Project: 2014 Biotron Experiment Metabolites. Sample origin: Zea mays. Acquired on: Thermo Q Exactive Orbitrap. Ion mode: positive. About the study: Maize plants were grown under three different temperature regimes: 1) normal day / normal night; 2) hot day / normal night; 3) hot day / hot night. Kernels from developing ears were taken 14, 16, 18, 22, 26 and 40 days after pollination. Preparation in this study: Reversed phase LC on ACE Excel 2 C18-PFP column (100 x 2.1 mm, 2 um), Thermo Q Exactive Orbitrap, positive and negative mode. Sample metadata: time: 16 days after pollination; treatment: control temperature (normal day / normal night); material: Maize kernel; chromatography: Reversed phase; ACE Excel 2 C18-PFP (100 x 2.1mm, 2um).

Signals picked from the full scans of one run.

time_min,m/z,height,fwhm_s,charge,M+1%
12.56,163.133,1.2e5,6,-,-
12.56,297.242,1.0e5,22,-,-
12.57,102.062,1.0e5,2,-,-
12.57,103.076,9.2e4,5,-,-
12.58,191.144,1.2e5,4,-,-
12.58,353.269,9.8e4,4,-,-
12.58,102.007,9.7e4,3,-,-
12.59,244.264,2.5e5,7,1,15
12.60,579.295,2.6e5,4,1,29
12.60,597.303,2.5e5,4,1,26
12.60,619.287,2.2e5,4,1,30
12.60,318.129,1.1e5,4,-,-
12.61,89.507,3.5e5,4,-,-
12.62,288.253,4.0e5,4,1,16
12.62,310.235,1.6e5,5,1,27
12.63,90.507,9.2e4,6,-,-
12.63,329.232,8.7e4,6,-,-
12.64,81.518,1.6e5,5,-,-
12.65,393.287,1.9e5,3,1,29
12.65,376.259,1.1e5,4,-,-
12.66,304.285,1.3e5,7,-,-
12.66,398.242,2.4e5,5,1,25
12.67,362.327,3.8e5,6,1,22
12.67,82.023,1.3e5,8,-,-
12.68,83.081,1.2e5,10,-,-
12.68,94.547,1.2e5,12,-,-
12.68,83.070,1.1e5,8,-,-
12.68,102.046,9.5e4,9,-,-
12.69,89.507,3.7e5,3,-,-
12.69,193.123,1.4e5,6,-,-
12.70,476.278,1.6e5,4,-,-
12.70,181.118,1.3e5,5,-,-
12.70,110.522,3.8e5,34,-,-
12.70,217.180,3.6e5,5,-,-
12.70,518.326,1.3e5,5,-,-
12.70,102.007,9.7e4,3,-,-
12.70,522.283,9.3e4,5,1,30
12.71,199.170,1.2e6,5,1,12
12.72,111.117,7.7e5,4,1,9
12.73,90.527,1.6e6,8,-,-
12.73,89.507,3.4e5,3,-,-
12.73,179.107,3.2e5,5,1,11
12.73,189.607,2.1e5,4,-,-
12.73,94.547,1.1e5,3,-,-
12.73,371.327,1.0e5,6,1,27
12.73,82.023,1.2e5,8,-,-
12.74,312.254,1.9e5,5,-,-
12.75,334.235,5.5e5,6,-,-
12.75,113.036,8.9e4,3,-,-
12.75,808.586,1.6e5,33,-,-
12.75,310.259,1.5e5,5,1,16
12.76,89.507,3.3e5,2,-,-
12.76,81.518,1.4e5,5,-,-
12.76,315.215,9.2e4,4,-,-
12.76,298.274,9.1e4,8,-,-
12.77,335.238,1.1e5,5,-,-
12.78,320.256,8.8e4,6,1,22
12.79,223.169,1.1e5,35,-,-
12.79,89.507,3.1e5,5,-,-
12.80,94.546,1.2e5,5,-,-
12.81,311.126,1.4e5,4,-,-
12.81,780.554,9.0e4,17,-,-
12.81,332.220,1.2e5,9,1,21
12.82,82.023,9.1e4,5,-,-
12.82,398.763,9.0e4,22,-,-
12.83,230.248,1.6e5,16,-,-
12.84,198.185,1.9e5,6,1,18
12.84,355.284,1.4e5,4,1,29
12.84,119.082,1.0e5,187,-,-
12.84,111.538,9.2e4,12,-,-
12.84,701.373,8.7e4,4,1,45
12.85,518.325,4.2e5,5,1,28
12.85,104.031,2.8e5,3,-,-
12.86,867.374,3.6e5,9,1,61
12.86,462.249,2.0e5,6,1,33
12.86,502.279,1.8e5,6,1,41
12.86,102.055,1.3e5,21,-,-
12.86,123.056,8.9e4,2,-,-
12.86,846.444,1.4e6,4,1,52
12.86,236.222,7.8e5,5,1,13
12.86,515.275,7.7e5,8,1,34
12.86,446.255,6.8e5,8,1,26
12.86,458.254,5.9e5,4,1,28
12.86,84.058,3.3e5,4,-,-
12.86,295.118,2.5e5,4,-,-
12.86,244.227,2.1e5,5,1,22
12.86,499.165,1.9e5,6,1,25
12.86,260.121,1.6e5,5,2,47
12.86,442.171,1.2e5,3,2,77
12.86,415.434,9.0e4,5,1,20
12.86,522.282,8.9e4,6,-,-
12.87,135.081,1.2e6,4,1,11
12.87,219.196,1.2e6,5,1,13
12.87,531.275,4.8e5,3,1,35
12.87,165.076,4.4e5,4,-,-
12.87,397.202,3.4e5,5,1,24
12.87,255.583,3.3e5,6,2,35
12.87,276.096,3.2e5,5,-,-
12.87,277.096,1.6e5,5,-,-
12.87,505.182,1.5e5,6,1,35
12.87,476.265,1.4e5,5,1,41
12.87,299.149,1.1e6,4,-,-
12.87,434.186,7.5e5,4,2,46
12.87,241.178,7.4e5,5,1,14
12.87,129.055,1.3e5,5,-,-
12.87,147.065,1.1e5,5,-,-
12.87,414.987,9.0e4,3,1,35
12.87,256.583,8.8e4,3,-,-
12.88,208.099,1.7e5,5,2,29
12.88,107.086,1.2e5,5,-,-
12.88,120.045,9.6e4,7,-,-
12.88,256.601,3.5e5,5,2,36
12.89,84.058,4.0e5,9,-,-
12.89,300.153,1.6e5,5,-,-
12.89,276.598,1.1e5,5,-,-
12.89,81.521,1.2e6,3,-,-
12.89,89.507,2.8e5,5,-,-
12.89,299.259,2.8e5,5,1,21
12.89,83.053,2.3e5,4,-,-
12.89,83.040,2.1e5,5,-,-
12.89,475.272,1.8e5,10,-,-
12.89,113.036,1.3e5,17,-,-
12.89,248.599,1.2e5,5,-,-
12.89,186.186,1.0e5,5,-,-
12.90,269.211,1.1e5,6,-,-
12.91,83.081,2.5e5,3,-,-
12.91,281.248,2.3e5,4,-,-
12.91,219.138,1.3e5,4,-,-
12.92,474.269,9.2e5,12,-,-
12.93,94.546,9.4e4,7,-,-
12.93,83.041,1.7e5,9,-,-
12.94,314.269,1.5e5,5,1,18
12.95,81.521,1.4e6,5,-,-
12.95,318.300,3.4e5,5,1,22
12.95,83.069,1.4e5,17,-,-
12.95,312.253,1.2e5,6,1,28
12.96,90.527,1.3e6,16,-,-
12.97,82.023,1.1e5,6,-,-
12.97,83.082,1.6e5,6,-,-
12.99,94.546,9.7e4,5,-,-
13.00,478.293,1.6e6,4,1,25
13.00,500.275,1.8e5,4,-,-
13.00,258.624,1.3e5,4,2,26
13.01,81.521,1.4e6,1,-,-
13.01,89.507,2.9e5,10,-,-
13.02,701.373,1.9e5,3,1,39
13.03,81.521,1.4e6,4,-,-
13.03,104.031,3.6e5,40,-,-
13.03,94.546,1.2e5,5,-,-
13.03,696.418,1.0e5,4,1,39
13.03,355.284,2.8e5,4,1,20
13.04,337.273,2.6e5,6,1,25
13.06,531.269,1.5e5,5,1,26
13.07,299.258,4.6e5,4,1,19
13.07,219.138,1.8e5,4,2,24
13.07,281.248,1.6e5,5,1,20
13.07,317.268,1.3e5,5,1,23
13.09,335.219,1.8e5,6,1,21
13.10,158.964,9.1e4,26,-,-
13.10,81.521,1.4e6,4,-,-
13.14,250.119,6.2e5,4,1,13
13.15,94.546,9.4e4,10,-,-
13.15,266.609,9.4e4,4,2,43
13.16,500.275,6.0e5,4,1,25
13.16,258.624,4.4e5,4,2,22
13.16,89.507,2.8e5,9,-,-
13.16,279.137,2.1e5,4,2,38
13.19,509.288,1.7e5,6,-,-
13.19,332.219,1.1e5,9,-,-
13.22,110.522,2.9e5,10,-,-
13.22,280.149,1.4e5,5,2,27
13.22,81.521,1.2e6,3,-,-
13.22,295.227,1.8e5,14,1,18
13.22,83.081,1.4e5,4,-,-
13.22,83.053,9.6e4,7,-,-
13.24,209.154,2.2e5,5,1,14
13.26,316.225,1.3e5,19,-,-
13.26,335.100,1.0e6,15,1,15
13.26,90.527,9.6e5,9,-,-
13.26,239.128,3.5e5,4,1,15
13.26,295.190,1.6e5,7,1,25
13.26,83.041,1.3e5,5,-,-
13.26,141.091,1.1e5,7,-,-
13.27,94.546,9.1e4,3,-,-
13.29,89.507,2.5e5,3,-,-
13.31,81.521,1.1e6,4,-,-
13.31,280.264,2.3e5,13,1,22
13.31,320.256,1.8e5,7,-,-
13.32,183.081,6.9e5,5,1,13
13.32,237.185,8.8e4,5,-,-
13.33,94.546,9.8e4,4,-,-
13.34,214.217,4.2e5,21,-,-
13.34,249.221,1.3e5,8,1,21
13.35,279.647,1.4e6,6,2,29
13.35,287.633,2.5e5,5,2,31
13.35,89.507,2.3e5,3,-,-
13.36,610.308,1.4e5,6,-,-
13.36,334.235,2.2e5,12,-,-
13.36,105.111,1.6e5,9,-,-
13.36,523.348,8.9e4,6,-,-
